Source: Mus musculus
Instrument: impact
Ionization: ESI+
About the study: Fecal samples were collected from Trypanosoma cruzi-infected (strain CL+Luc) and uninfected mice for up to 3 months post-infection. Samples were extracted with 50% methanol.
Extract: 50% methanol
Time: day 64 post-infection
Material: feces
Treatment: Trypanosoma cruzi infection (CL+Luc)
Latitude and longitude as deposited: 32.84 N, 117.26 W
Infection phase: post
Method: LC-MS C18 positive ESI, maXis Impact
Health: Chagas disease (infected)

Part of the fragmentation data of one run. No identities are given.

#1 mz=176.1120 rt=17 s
70.072/10000 84.088/755 87.049/582 98.066/2271 101.015/596 112.080/666 113.076/3518 114.060/596 116.075/1820 119.026/572 130.100/685 138.972/830 154.948/638 159.079/966

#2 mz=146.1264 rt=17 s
67.060/319 70.072/647 84.050/5093 84.086/10000 84.966/522 85.037/311 85.053/334 85.095/2343 86.101/422 87.050/2174 100.117/3479 102.059/322 102.096/1300 146.122/878

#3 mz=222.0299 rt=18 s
126.978/1415 144.988/3284 149.016/1636 153.018/3103 162.999/10000 164.995/1515 170.995/1714 171.029/1986 172.982/1412 181.009/1473 189.004/3086 189.040/5620 190.993/3892 218.989/2876

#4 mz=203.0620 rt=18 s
119.024/2573 126.976/2067 133.038/2080 138.968/2913 144.987/2340 153.016/2966 156.980/5278 161.035/2654 162.998/10000 164.000/2413 164.998/2734 174.989/5161 177.030/2213 195.042/3127

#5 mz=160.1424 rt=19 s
83.055/1865 84.087/1505 85.019/1931 86.999/2212 101.065/2585 103.030/7158 105.008/2480 115.028/2651 121.039/5044 133.039/10000 138.969/1768 149.033/1708 151.050/6543 156.977/2068

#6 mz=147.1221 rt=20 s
70.070/399 84.051/9541 84.086/10000 84.965/401 85.094/2417 86.998/744 87.049/1483 98.979/293 100.118/3438 102.061/566 105.008/449 116.992/406 119.024/282 130.054/262

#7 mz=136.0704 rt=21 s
67.036/163 82.046/248 91.059/208 92.030/2031 93.050/624 94.046/721 95.048/121 109.056/744 110.040/1088 118.925/294 119.040/10000 120.044/583 121.045/403 136.067/5928

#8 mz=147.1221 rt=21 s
70.071/860 84.050/10000 84.086/8833 84.966/483 85.057/423 85.094/2910 86.098/403 86.999/677 87.051/840 98.980/410 100.118/6943 101.121/760 102.060/847 105.006/547

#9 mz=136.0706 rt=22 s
65.020/179 67.037/154 82.046/287 91.059/154 92.029/1410 93.050/640 94.045/663 109.056/388 110.040/1200 118.926/187 119.040/10000 120.043/518 121.044/332 136.067/4602

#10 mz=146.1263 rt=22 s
70.072/893 84.050/7319 84.086/5952 84.966/1122 85.094/4077 86.998/739 87.050/516 88.993/505 98.979/505 100.117/10000 101.119/547 102.061/739 105.007/526 130.089/659

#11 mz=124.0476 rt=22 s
78.039/4841 79.046/1247 80.055/6211 81.056/505 84.087/373 84.965/1282 96.049/3428 97.054/479 102.975/479 119.024/421 124.044/10000

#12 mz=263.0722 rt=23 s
98.981/2498 101.013/3403 119.024/6006 122.076/10000 129.008/6499 131.024/5010 143.024/2817 144.052/5098 147.019/7212 149.035/2761 155.023/5781 161.033/5498 171.018/3599 173.033/8999

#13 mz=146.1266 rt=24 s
70.071/716 84.050/4438 84.087/7046 85.094/4309 86.066/450 86.103/789 87.048/743 100.117/10000 101.122/987 113.037/643

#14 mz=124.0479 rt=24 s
78.040/4902 79.046/878 80.055/5483 81.057/641 84.087/545 84.966/1969 96.050/3201 97.053/490 124.044/10000

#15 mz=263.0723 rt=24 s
101.014/2186 119.023/4885 122.076/10000 129.008/4419 131.024/2920 143.023/2203 144.052/4653 145.039/2418 147.019/6206 149.034/2268 155.024/4128 161.034/3328 171.019/2443 173.034/5098

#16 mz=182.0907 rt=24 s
91.060/10000 95.055/5405 97.974/1008 104.112/1353 105.049/1545 107.053/1720 113.013/1039 119.054/8286 123.048/5117 131.024/3059 136.080/8115 147.049/1012 149.034/2637 174.990/1522

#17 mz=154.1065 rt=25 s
84.088/420 95.066/10000 96.070/1027 105.007/494 107.006/615 108.049/391 110.039/1270 112.093/725 118.927/626 125.019/512 135.035/455 136.020/402 136.043/412 136.937/388

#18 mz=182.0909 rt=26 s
91.060/10000 95.055/4233 97.973/879 105.048/1110 107.053/1735 113.969/856 119.054/6885 123.049/4717 131.023/2000 136.080/8599 147.048/1787 148.044/1270 149.034/1377 174.989/849

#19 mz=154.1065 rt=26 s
68.059/441 83.064/414 88.994/580 95.066/10000 96.070/927 105.010/365 106.010/643 107.008/715 108.024/459 110.015/342 110.041/2273 112.093/711 126.058/369 136.020/1854

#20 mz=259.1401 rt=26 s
84.087/10000 114.060/916 130.056/995 131.024/911 142.054/1302 144.055/1218 147.021/948 162.066/1456 168.107/1260 170.084/1656 174.989/1488 195.117/6123 213.030/995 213.127/6299

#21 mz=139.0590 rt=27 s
66.040/494 68.055/355 82.046/455 93.050/10000 94.050/1190 95.066/1360 110.040/4497 111.043/348 119.040/4727 120.043/675 121.044/6641 122.048/446 137.051/7920 139.056/1556

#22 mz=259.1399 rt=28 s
84.087/10000 85.088/752 114.060/1207 130.055/1203 131.025/1472 142.055/1797 149.035/934 168.108/2205 170.086/1880 177.027/800 195.117/5625 196.122/681 213.127/6353 231.041/1219

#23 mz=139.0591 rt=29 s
82.046/963 92.030/610 93.050/7866 94.048/1562 95.064/748 97.046/373 110.040/3906 111.044/357 119.040/5957 120.042/1116 121.045/4358 121.068/452 137.051/10000 139.055/1401

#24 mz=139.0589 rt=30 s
82.048/740 92.029/980 93.049/3274 94.045/1698 95.064/298 105.051/417 110.040/6509 111.044/614 112.045/445 119.040/5835 120.043/531 121.045/1759 137.051/10000 139.055/550

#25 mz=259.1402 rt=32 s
84.050/506 84.086/10000 114.060/1057 130.055/462 131.024/492 142.054/1169 144.056/473 149.034/784 162.065/492 168.106/1476 170.086/1912 195.117/4431 196.122/506 213.128/3567

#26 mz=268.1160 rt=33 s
83.065/343 84.087/777 110.077/2090 119.039/490 130.093/402 131.020/363 136.066/10000 137.050/3586 137.113/2524 138.051/509 205.176/395 221.170/1887 222.171/565 266.191/1300

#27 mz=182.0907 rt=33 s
91.060/10000 92.063/837 95.054/4841 105.050/1785 107.054/2131 118.069/640 119.054/5391 120.058/574 123.048/4570 131.025/646 135.097/596 136.080/6416 147.048/671 149.033/1023

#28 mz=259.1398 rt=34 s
84.050/514 84.087/10000 85.089/514 114.059/1052 122.101/414 130.054/720 142.055/1035 151.128/371 162.067/385 168.106/1622 170.085/2089 195.116/4858 213.127/4426 214.128/439

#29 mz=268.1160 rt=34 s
84.087/635 110.077/1681 116.074/309 116.997/267 122.074/474 136.067/10000 137.050/1453 137.111/1896 140.075/362 152.061/680 205.175/538 221.169/2087 222.170/404 266.188/1193

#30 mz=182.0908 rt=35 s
91.060/10000 92.063/598 95.055/4255 103.060/522 105.050/974 107.054/1616 109.069/543 118.070/575 119.054/5400 123.049/4255 131.024/477 136.080/6050 137.083/571 147.049/569

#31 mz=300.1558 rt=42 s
84.086/438 86.102/303 91.059/286 93.076/421 103.059/276 110.076/346 121.070/10000 122.074/1057 150.096/4106 151.099/286 152.069/378 198.988/278 282.134/1212 298.138/268

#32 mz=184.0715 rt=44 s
91.059/1244 95.051/711 97.974/1736 104.111/1072 108.052/862 113.968/1573 126.059/580 131.977/858 136.079/1056 138.060/1093 148.045/10000 149.046/648 154.972/606 166.056/1924

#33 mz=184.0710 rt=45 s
91.059/1240 97.975/3713 104.114/1306 110.067/606 113.969/1802 118.947/760 123.049/1074 131.979/1311 136.956/755 138.059/837 148.043/10000 156.978/634 166.055/2181 174.991/717

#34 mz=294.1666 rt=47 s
84.088/883 88.045/10000 96.050/745 98.103/1285 116.113/2076 126.061/1549 136.081/527 137.064/554 138.060/5400 144.071/1654 144.107/6538 168.110/633 202.082/508 230.141/2004

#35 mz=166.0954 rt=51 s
77.044/451 79.060/494 91.060/704 93.075/631 95.055/617 102.051/188 103.059/7871 104.063/532 105.050/1157 107.054/277 118.070/191 119.078/224 120.086/10000 121.089/904

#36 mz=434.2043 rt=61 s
120.086/3071 127.092/5097 169.102/10000 201.073/8613 215.088/1919 235.061/1850 240.178/2136 257.198/2018 272.147/2903 306.132/2294 323.161/3946 347.157/1948 374.169/3208 392.180/5168

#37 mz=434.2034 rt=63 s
112.044/1312 127.092/4014 169.101/10000 183.116/2072 201.073/6591 235.062/1366 240.173/1599 289.169/2181 306.129/1677 323.160/3260 374.171/1902 375.164/1405 392.181/2996 416.180/1956

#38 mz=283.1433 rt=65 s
118.070/1954 120.085/1313 121.070/885 130.072/825 132.084/1304 144.086/2502 146.064/10000 147.068/663 157.075/539 159.098/1945 160.085/530 170.065/862 188.075/7124 236.185/986

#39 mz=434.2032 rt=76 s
127.092/4251 159.064/2090 169.102/10000 201.073/6898 235.062/1673 240.176/1772 257.202/2492 272.146/2381 289.172/2501 306.131/2094 323.160/3793 374.171/1918 392.181/5887 416.182/2300

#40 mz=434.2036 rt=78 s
127.091/3556 159.063/2042 169.102/10000 201.074/8480 235.064/2045 240.175/1801 257.200/2093 272.146/1855 289.170/1921 306.132/3167 323.161/3097 374.171/1647 392.180/4301 416.182/2644

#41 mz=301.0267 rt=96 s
107.065/1271 108.072/2123 164.027/443 185.088/3318 186.095/10000 187.094/1125 188.073/1085 204.035/1096 206.035/467 221.063/4915 222.067/461 223.062/1323

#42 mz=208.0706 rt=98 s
103.060/623 106.052/534 110.070/527 116.054/897 134.063/677 144.049/7007 148.044/1451 162.059/10000 163.064/890 176.984/677 184.973/561

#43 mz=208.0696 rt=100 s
79.060/632 84.086/530 107.056/689 134.064/944 144.050/3594 145.053/606 146.065/696 148.042/1130 162.059/10000 163.060/619 174.988/995 184.973/491 206.073/511

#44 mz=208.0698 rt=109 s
89.046/384 104.058/374 107.057/665 116.054/1248 134.066/660 144.048/5571 148.044/1903 156.982/820 162.059/10000 163.064/1223 174.990/709 206.050/476

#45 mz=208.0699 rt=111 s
107.053/278 116.054/343 121.071/339 134.065/524 144.048/4773 145.050/310 146.066/327 148.044/1157 162.060/10000 163.064/533 174.988/517 206.048/249

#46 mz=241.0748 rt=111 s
115.060/1139 117.071/447 142.071/947 143.078/703 144.085/10000 145.087/1035

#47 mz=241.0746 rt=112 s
115.060/1060 130.071/583 142.071/1550 143.079/533 144.086/10000

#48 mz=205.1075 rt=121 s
91.060/893 115.058/1539 117.064/937 118.070/10000 130.070/1874 132.085/2795 142.070/1437 143.076/4607 144.085/3894 146.065/7393 147.068/1218 159.096/1282 170.066/748 188.073/1451

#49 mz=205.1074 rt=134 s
115.059/1213 117.062/1615 118.070/10000 119.073/909 130.070/1799 132.085/2781 142.069/2571 143.077/4517 144.085/3291 146.064/9922 147.068/811 159.095/983 170.064/878 188.076/1532

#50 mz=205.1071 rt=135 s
115.059/1620 117.063/1549 118.070/8276 119.073/674 130.069/2086 132.085/3098 142.069/2788 143.077/5259 144.085/3833 146.065/10000 147.068/638 159.097/1370 170.064/1143 188.075/1606

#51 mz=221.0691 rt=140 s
107.065/2637 108.074/4827 146.069/492 159.082/481 169.072/498 170.077/809 185.087/5991 186.094/10000 187.098/979

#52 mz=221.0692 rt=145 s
107.065/2783 108.073/8813 109.076/529 146.075/403 158.078/464 159.084/829 160.088/297 161.078/307 169.069/501 170.074/604 171.080/381 185.086/6992 186.094/10000 187.099/789

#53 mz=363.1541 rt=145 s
86.040/829 86.103/940 111.060/507 149.027/475 150.060/676 232.115/649 233.106/555 260.106/3579 261.114/649 276.099/544 278.116/4531 279.119/924 304.097/10000 305.097/1732

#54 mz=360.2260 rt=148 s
86.040/742 86.101/2722 110.075/909 113.076/707 140.057/742 147.119/770 150.060/903 176.076/644 185.167/1742 213.164/847 247.131/665 260.108/4087 278.120/3953 304.097/10000

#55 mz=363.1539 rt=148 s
86.040/1902 113.078/528 144.086/740 150.059/500 167.110/622 176.075/462 232.116/530 260.107/2668 261.106/467 276.100/514 278.117/3552 279.122/547 304.097/10000 305.095/964

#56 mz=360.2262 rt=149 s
72.087/643 84.087/707 86.041/1642 86.103/1042 111.060/501 130.091/635 150.060/580 185.168/939 231.081/490 232.113/861 260.106/3169 278.117/4429 304.096/10000 305.099/596

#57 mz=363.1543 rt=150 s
86.041/1599 111.061/644 113.076/485 144.087/514 150.060/394 167.110/493 205.101/463 232.112/470 260.106/3032 276.099/396 278.118/4619 279.120/632 304.096/10000 305.100/1199

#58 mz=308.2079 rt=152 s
100.080/1035 101.084/512 110.076/559 129.108/684 137.112/10000 138.118/759 220.183/978 221.169/4485 222.197/795 262.199/784 264.210/6543 265.217/924 266.189/3569 267.192/835

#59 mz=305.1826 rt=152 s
82.071/953 84.085/608 100.081/10000 101.083/760 102.096/963 110.072/757 132.106/801 137.113/3828 146.086/2368 221.168/2024 259.171/669 262.198/946 264.212/2345 266.191/1462

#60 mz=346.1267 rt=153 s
84.087/1755 86.102/1014 112.056/1039 130.089/862 132.049/2610 136.080/1382 147.059/970 150.059/1248 190.066/1046 231.083/1216 257.105/1135 285.101/10000 286.106/1312 328.107/900

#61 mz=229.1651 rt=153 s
69.079/426 70.071/3752 84.086/1256 86.101/7134 116.076/10000 124.083/421 185.079/566

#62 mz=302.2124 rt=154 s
72.087/1262 82.072/1262 84.086/3203 86.103/3647 100.081/10000 102.097/6758 123.122/2793 128.112/1018 132.105/1037 145.102/981 146.086/4534 185.169/1137 240.082/1037 259.170/931

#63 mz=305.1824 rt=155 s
82.071/712 84.086/898 86.103/635 100.081/10000 101.084/591 110.074/540 132.107/775 137.112/2727 146.086/3418 156.071/511 221.169/859 259.168/726 264.211/1976 266.189/1066

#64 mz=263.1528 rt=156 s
84.086/1355 86.102/1700 110.076/881 118.070/906 132.084/1146 137.063/801 142.069/2416 144.084/1294 145.081/721 146.065/2347 170.064/10000 171.064/1085 188.074/3745 222.129/733

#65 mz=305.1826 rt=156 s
82.071/731 84.086/540 86.103/765 100.081/10000 110.076/497 128.076/466 132.106/878 137.112/3071 146.085/2820 221.169/1537 259.170/916 262.195/511 264.210/1925 266.189/1150

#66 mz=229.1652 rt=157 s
69.076/504 70.072/3179 72.087/5171 84.087/1699 86.102/5933 87.105/413 116.075/10000 121.070/724 123.049/1914 135.085/413 138.094/467 149.065/2981 163.081/799 185.073/568

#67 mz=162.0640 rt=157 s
89.044/714 115.061/433 116.055/1932 117.061/990 122.066/365 128.056/361 143.078/549 144.049/10000 144.085/1179 145.051/1283 145.090/685 146.063/1018

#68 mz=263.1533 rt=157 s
86.102/2323 120.087/770 130.071/776 133.036/828 137.065/1312 142.070/2871 144.086/2118 146.065/1233 159.096/1324 170.064/10000 171.067/1119 182.065/816 188.074/4600 189.079/908

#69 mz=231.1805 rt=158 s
70.072/4600 72.087/10000 84.087/1021 86.102/7163 87.107/740 91.060/451 110.077/341 116.075/9907 117.081/757 132.107/1055 162.062/353 190.094/345 194.161/383 212.167/400

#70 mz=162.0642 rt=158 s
89.044/1654 116.054/2457 128.054/1229 143.079/502 144.049/10000 144.083/406 145.054/1196 146.064/1148

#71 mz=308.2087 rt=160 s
84.086/428 137.112/10000 138.115/705 205.173/496 220.183/1093 221.169/4127 222.171/763 222.200/597 262.194/1658 264.210/6646 265.213/799 266.190/3492 267.194/502 290.188/441

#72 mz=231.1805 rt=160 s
70.072/2568 71.075/315 72.087/6162 84.086/823 86.102/7285 103.062/352 107.054/415 116.076/10000 117.079/693 121.068/330 129.105/478 132.106/834 146.066/374 162.057/308

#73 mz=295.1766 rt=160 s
84.086/1876 86.102/1991 107.054/1261 120.086/2142 123.049/1855 130.090/1182 131.055/1060 132.085/2035 136.066/10000 164.098/3418 177.061/2307 205.057/1110 206.120/1039 293.151/1404

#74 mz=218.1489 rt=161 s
70.071/452 107.057/508 109.105/615 110.072/462 119.091/686 130.069/712 136.118/717 143.079/1179 144.085/10000 145.088/2028 154.127/6675 155.063/676 155.128/529 172.137/620

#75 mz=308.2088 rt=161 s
84.087/566 86.102/488 137.112/10000 138.115/690 205.173/680 220.185/1163 221.169/3945 222.175/441 222.200/587 262.194/1425 264.211/5745 265.213/898 266.190/3280 267.192/494

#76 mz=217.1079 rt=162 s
86.106/202 107.057/352 109.106/260 117.075/211 128.052/228 132.085/224 143.078/685 144.085/10000 145.088/1071 154.126/1290 155.063/350 169.080/348 171.099/311 172.140/273

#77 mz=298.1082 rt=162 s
84.086/1047 86.101/355 107.056/310 110.076/406 116.076/304 122.072/298 132.086/1366 136.067/10000 137.067/1047 152.075/301 162.060/469 164.098/1793 165.059/388 179.021/298

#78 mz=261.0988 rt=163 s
84.087/320 86.101/483 110.077/308 115.059/693 118.069/416 120.088/331 142.070/1536 144.085/481 145.083/530 160.079/481 170.065/10000 171.068/858 188.075/2627 189.077/354

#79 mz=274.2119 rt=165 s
70.073/889 84.088/1760 137.066/1074 156.085/1010 162.058/858 168.085/851 169.076/1004 184.082/1657 194.196/3189 196.174/5610 220.174/2934 238.183/4466 239.186/998 256.194/10000

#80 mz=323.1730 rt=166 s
84.087/1846 86.102/880 110.076/980 123.097/5840 129.108/760 144.086/10000 145.088/1456 155.123/2065 159.117/770 162.059/2808 174.078/779 201.127/3188 206.121/912 275.186/843

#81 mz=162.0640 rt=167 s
63.030/252 89.045/3052 95.054/283 105.049/380 106.070/646 107.054/720 116.055/10000 117.059/1008 133.057/789 134.065/3333 135.067/273 144.050/6191 145.052/717 146.062/258

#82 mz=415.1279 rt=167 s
162.059/10000 163.063/1082 190.054/371 208.064/8501 209.067/977 210.070/122

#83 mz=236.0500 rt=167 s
116.055/1065 134.066/1521 144.049/1952 146.067/834 162.059/10000 163.064/1302 164.075/917 202.020/1105 208.033/722 210.047/1300 218.017/999 220.032/1653 228.057/851 233.990/670

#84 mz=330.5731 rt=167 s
84.087/668 130.091/645 162.060/10000 163.063/1068 202.023/572 208.065/1833 220.032/729 238.043/1407 254.037/824 256.052/1249 264.022/1782 268.194/891 282.032/4067 300.043/1223

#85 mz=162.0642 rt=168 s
79.060/414 89.044/3679 91.059/293 95.055/264 105.051/431 106.070/745 107.054/1478 116.054/10000 117.059/1019 133.057/753 134.064/3696 135.068/381 144.050/6196 145.053/547

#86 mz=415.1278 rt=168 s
144.049/104 162.059/10000 163.062/1031 190.054/894 191.058/106 208.064/7051 209.068/773

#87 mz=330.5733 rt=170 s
144.049/547 162.059/10000 163.063/970 202.022/693 208.064/1095 210.048/786 220.032/910 238.042/1794 246.011/535 254.037/839 256.053/1455 264.022/1714 282.032/4204 300.042/734

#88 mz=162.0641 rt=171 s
79.061/284 89.044/4475 90.046/372 91.059/353 105.050/523 106.070/610 107.055/1448 116.055/10000 117.060/968 133.057/807 134.065/3662 135.068/265 144.050/5581 145.054/461

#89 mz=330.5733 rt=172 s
162.060/10000 163.063/924 202.021/529 208.064/701 210.048/722 220.032/762 228.058/540 238.043/1294 254.038/644 256.053/1456 264.022/1562 282.032/3621 283.035/519 300.042/542

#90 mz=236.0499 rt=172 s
116.054/1077 134.065/2130 144.049/1400 146.064/777 148.044/486 162.060/10000 163.064/632 192.037/571 202.020/497 208.008/544 210.048/603 220.034/1238 228.060/1083 233.988/506

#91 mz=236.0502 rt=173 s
107.054/577 110.076/1324 116.054/1050 134.065/2119 144.050/1909 146.066/751 148.044/581 162.060/10000 163.063/690 192.036/690 202.019/598 210.046/2394 220.033/695 228.055/735
